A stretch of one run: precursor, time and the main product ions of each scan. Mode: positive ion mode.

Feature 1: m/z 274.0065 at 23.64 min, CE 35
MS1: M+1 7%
m/z  rel. int.
121.0664  34
186.1157  39
215.1751  29
229.1404  24
232.8874  100
256.2888  49
257.0817  86
259.3215  55

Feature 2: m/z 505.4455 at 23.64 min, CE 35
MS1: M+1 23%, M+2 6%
m/z  rel. int.
255.2095  100
282.7404  13
310.3804  13
313.1574  79
346.1059  19
376.1521  15
432.9369  15
460.9508  18
463.1508  19
464.2129  13
477.1104  9
486.9173  26
490.9021  18

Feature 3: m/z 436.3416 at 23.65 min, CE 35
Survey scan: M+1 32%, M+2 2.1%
m/z  rel. int.
135.9714  4
243.2619  7
252.2567  4
274.2419  4
283.3031  10
346.8490  5
366.8654  12
374.0455  6
390.6548  5
392.2925  100
410.1847  6
418.7639  5
419.5000  35
428.9422  5

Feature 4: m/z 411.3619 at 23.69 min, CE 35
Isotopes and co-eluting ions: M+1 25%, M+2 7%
m/z  rel. int.
122.9637  2
159.0716  1
161.0498  3
172.8888  2
177.1304  6
196.9375  1
230.7667  2
235.1006  2
241.0881  4
245.2940  5
251.1981  3
255.0099  18
279.3361  2
297.3647  4
310.1595  2
317.3651  2
324.2927  2
340.1017  9
343.4165  3
368.0299  4
369.3145  2
371.8235  8
382.1898  3
385.6517  3
389.6698  2
395.4568  100

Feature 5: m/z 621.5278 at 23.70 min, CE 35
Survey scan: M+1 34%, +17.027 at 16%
m/z  rel. int.
291.5337  73
312.9160  87
324.6428  100

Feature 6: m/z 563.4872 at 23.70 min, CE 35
m/z  rel. int.
297.3008  16
301.0757  33
310.3180  31
312.0802  18
313.2552  100
325.3837  21
330.9874  21
504.8783  13
545.3301  72
546.2119  28

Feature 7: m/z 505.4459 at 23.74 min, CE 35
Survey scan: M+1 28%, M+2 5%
m/z  rel. int.
255.1053  55
312.9794  100
355.3847  18
415.1682  18
428.9056  9
443.8973  18
445.2423  19
460.2267  26
463.9841  17
473.9640  17
487.4122  77
496.2336  21

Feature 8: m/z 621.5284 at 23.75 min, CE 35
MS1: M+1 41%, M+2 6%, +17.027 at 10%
m/z  rel. int.
255.2092  26
271.1802  34
313.0569  100
338.3239  21
371.0883  23
573.0630  21
612.8990  25

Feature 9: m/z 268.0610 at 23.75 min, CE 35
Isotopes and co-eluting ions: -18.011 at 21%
m/z  rel. int.
93.0316  6
116.9837  7
133.1535  6
137.0660  6
169.8678  9
178.0760  11
179.1571  6
182.0766  22
183.0989  4
184.2141  6
196.1327  9
197.1510  11
212.1497  39
222.0956  6
225.1319  6
227.0089  61
249.2728  41
250.0788  100
251.1156  7
252.8771  11

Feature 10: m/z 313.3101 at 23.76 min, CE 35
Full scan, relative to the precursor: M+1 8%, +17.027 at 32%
m/z  rel. int.
98.9668  6
117.0573  22
120.8505  9
191.0159  5
198.9606  6
239.2694  5
243.2126  10
257.2889  22
267.1032  9
267.9430  6
272.0508  39
275.8240  4
277.2191  7
285.3377  16
292.2300  7
295.1155  100
296.9265  21

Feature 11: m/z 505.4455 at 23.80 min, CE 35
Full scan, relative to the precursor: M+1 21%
m/z  rel. int.
255.1798  63
312.8966  100
370.7610  24
392.8089  20
399.1562  70
432.8604  53
487.2647  48
490.7175  34

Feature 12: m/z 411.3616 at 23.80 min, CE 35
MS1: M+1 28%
m/z  rel. int.
157.0599  33
159.2051  12
163.0903  6
175.0677  12
185.1571  5
219.1942  8
225.2449  5
227.0240  15
237.1885  7
275.2230  8
297.1941  8
298.3603  11
301.2946  9
310.8504  7
341.2999  4
345.3865  6
354.1199  3
370.0490  13
383.3841  13
392.1123  3
393.3583  100
394.0616  9
394.8677  4
395.8960  42

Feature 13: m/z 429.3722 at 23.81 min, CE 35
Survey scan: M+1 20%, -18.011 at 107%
m/z  rel. int.
148.9768  3
176.8717  3
183.0088  9
192.9926  4
197.1850  3
219.1789  3
224.1927  2
233.1664  3
235.2234  6
247.2019  4
261.2988  5
281.2447  4
289.2644  15
295.2166  8
298.1477  4
317.3196  3
319.0666  4
327.3122  5
337.1931  5
339.3294  5
341.1821  4
359.2590  4
369.1344  19
371.3594  16
383.2509  18
387.8962  4
388.8900  4
393.1650  13
393.9024  4
401.3430  11
402.2997  3
408.8889  4
410.3911  6
411.4750  100
416.9362  5
421.8845  5

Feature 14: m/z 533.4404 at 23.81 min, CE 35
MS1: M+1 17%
m/z  rel. int.
370.3148  26
383.3477  26
489.0109  38
497.4654  28
505.2728  100
514.9342  28
524.9084  50

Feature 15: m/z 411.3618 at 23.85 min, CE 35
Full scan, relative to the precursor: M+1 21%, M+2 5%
m/z  rel. int.
128.0451  4
135.0052  4
137.0143  3
145.0862  16
149.1674  11
151.0493  3
159.1059  11
160.0511  3
168.9597  4
175.1616  9
177.1800  9
208.9631  3
213.2066  5
225.1763  4
277.0319  8
295.2229  7
311.2510  7
313.3445  7
323.2584  9
327.2518  5
353.2482  5
355.1531  4
357.1605  7
365.2975  4
367.8136  3
369.8727  25
383.4272  3
393.3826  100
394.3046  5
395.9594  24

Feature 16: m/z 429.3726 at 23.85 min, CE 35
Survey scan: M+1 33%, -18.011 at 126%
m/z  rel. int.
136.8320  6
145.0272  7
146.0900  4
152.9883  4
158.8488  4
175.0770  5
207.1037  7
221.2147  13
229.1838  4
255.9685  4
257.3082  6
271.0779  21
273.3116  3
275.3426  5
295.1555  3
299.2847  7
315.3672  26
323.3834  9
327.3103  5
337.7427  3
341.2314  5
345.6735  8
371.1298  11
383.2385  8
388.9015  13
391.8958  3
393.4822  44
401.2690  4
407.6900  6
411.4604  100
413.9496  7

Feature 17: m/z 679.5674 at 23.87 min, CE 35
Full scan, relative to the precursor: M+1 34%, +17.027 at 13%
m/z  rel. int.
255.2576  76
312.7995  60
370.1943  84
586.7404  100
611.1832  92
646.9055  92

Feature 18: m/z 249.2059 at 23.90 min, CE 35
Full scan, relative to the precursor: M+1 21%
m/z  rel. int.
101.0078  2
114.9216  34
117.0520  7
123.0530  3
132.9169  3
157.1026  1
173.0622  100
174.9959  8
187.1297  2
191.0519  4
192.9729  1
203.0893  6
206.1463  3
206.9969  2
207.9826  2
213.9977  1
221.1071  3
231.0493  31
232.8554  5
233.9620  2
240.1639  3

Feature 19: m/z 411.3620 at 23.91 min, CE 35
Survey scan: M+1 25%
m/z  rel. int.
142.9769  12
144.9948  41
147.0346  35
156.9391  70
159.0793  16
162.9363  51
173.0669  36
174.9892  21
185.1599  18
187.0709  26
196.9559  24
199.1519  13
203.0442  19
215.1477  21
217.0941  11
219.0512  19
253.2373  36
267.1274  14
271.1472  36
281.3171  19
294.2361  27
299.1228  12
310.2892  13
313.2350  40
351.3745  24
353.4298  21
366.9569  18
367.6825  16
370.0382  34
382.9368  26
387.3766  11
392.8260  53
394.2696  22
396.0474  100
396.8675  22
402.9553  27

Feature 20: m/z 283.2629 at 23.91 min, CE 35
m/z  rel. int.
88.9494  24
94.9827  10
108.9693  6
110.9991  2
120.9758  3
124.9656  2
132.9924  33
134.9490  8
144.9694  1
149.0702  14
151.0982  2
165.1480  5
169.0744  4
177.0494  19
191.2394  2
195.0456  9
197.1796  3
205.0411  4
209.0604  2
213.1439  7
221.0878  3
237.1988  6
239.1577  5
241.2561  5
242.0517  6
247.1837  44
248.2017  1
255.2084  5
262.9771  2
265.1609  100
266.0101  2
267.0405  54
268.1635  14

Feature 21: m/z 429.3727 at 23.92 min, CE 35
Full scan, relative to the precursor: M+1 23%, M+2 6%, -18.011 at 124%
m/z  rel. int.
120.9130  15
129.0363  18
159.1913  47
171.0103  18
172.7954  19
177.1875  25
185.1449  40
197.1314  32
201.1541  18
217.1689  46
221.1886  54
229.1120  21
235.2108  49
239.2733  33
249.2348  12
253.2863  22
257.1240  29
273.1851  26
284.9327  22
285.9081  29
287.3228  22
313.3801  19
315.1708  15
341.3634  30
344.3026  12
357.3777  11
369.6960  18
371.3317  43
385.4632  14
393.4254  100
400.8291  31
413.1156  12
414.2250  26
415.1660  28

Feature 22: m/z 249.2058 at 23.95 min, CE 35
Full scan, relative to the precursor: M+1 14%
m/z  rel. int.
100.9187  4
114.9657  27
117.0089  7
135.0653  5
135.9001  2
146.9651  2
173.0037  100
174.8541  10
205.0518  3
208.0038  7
208.8171  6
231.0072  29
232.8892  1
234.2143  4
236.8170  2

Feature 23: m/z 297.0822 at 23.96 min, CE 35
m/z  rel. int.
239.1649  2
255.9099  5
268.7636  1
278.0638  2
279.2444  10
281.1101  100

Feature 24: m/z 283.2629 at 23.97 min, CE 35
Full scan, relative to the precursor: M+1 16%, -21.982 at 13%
m/z  rel. int.
83.0261  2
84.9430  2
88.8773  11
95.0325  5
96.9786  3
108.9851  7
120.8647  3
133.0162  20
135.0897  5
149.1326  6
151.0595  7
155.1509  3
163.1262  5
168.8706  1
175.1025  1
177.1013  32
199.0590  2
207.0545  3
215.1123  2
223.1446  3
237.1865  10
239.1527  7
240.1860  2
241.1927  6
241.9947  11
247.2260  28
251.1224  2
255.2803  2
265.1574  100
265.9411  3
267.0340  63
268.0323  1
269.1822  4

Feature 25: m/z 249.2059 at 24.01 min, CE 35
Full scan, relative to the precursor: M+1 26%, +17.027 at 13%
m/z  rel. int.
100.9542  11
117.0205  14
119.0136  2
133.1200  2
135.1219  2
137.0926  1
149.1481  3
157.1796  2
162.8391  3
173.0161  100
175.0577  6
179.0744  2
193.0520  7
203.0555  3
205.2492  2
207.1057  2
208.0357  6
221.0501  12
222.8148  2
228.9809  5
231.1746  24
235.2325  2

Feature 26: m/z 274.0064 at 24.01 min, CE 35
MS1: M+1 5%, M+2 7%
m/z  rel. int.
106.1456  16
149.0598  12
163.1536  18
193.0430  15
199.0291  15
217.2213  37
229.0889  23
230.0463  12
232.9543  100
256.2416  71
267.8273  16

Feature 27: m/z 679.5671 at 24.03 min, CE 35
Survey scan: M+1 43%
m/z  rel. int.
216.9356  41
309.4418  100
312.1558  70
313.5138  44
353.5645  47
642.8911  52

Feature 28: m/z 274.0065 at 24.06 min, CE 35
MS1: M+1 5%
m/z  rel. int.
146.0775  26
148.9416  22
171.8468  26
175.0812  19
177.1075  18
185.1465  43
229.1906  17
230.9402  56
232.9290  100
245.2300  22
255.3138  83
256.2119  68
262.2440  61
271.1758  26

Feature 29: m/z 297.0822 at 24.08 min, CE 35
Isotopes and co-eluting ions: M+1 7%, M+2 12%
m/z  rel. int.
121.0601  1
239.2932  3
251.1471  2
253.3091  1
255.7876  5
273.9997  1
276.2770  1
279.2997  17
281.1180  100

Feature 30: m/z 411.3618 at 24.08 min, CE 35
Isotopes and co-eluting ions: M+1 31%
m/z  rel. int.
158.8980  3
162.8208  2
165.1458  1
191.0759  4
201.1689  2
203.2156  2
219.2266  3
226.9227  2
233.1565  1
247.0690  2
254.2134  1
257.2118  5
287.2843  6
296.3479  2
301.1738  6
302.1524  2
339.1540  2
358.0205  2
369.0073  2
371.7235  4
372.9689  2
385.3282  10
388.7498  3
394.1556  4
395.4259  100

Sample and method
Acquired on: LTQ-FT (Thermo Fisher Scientific)
Run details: blank or medium control
Project: LC-MS analysis of parsley
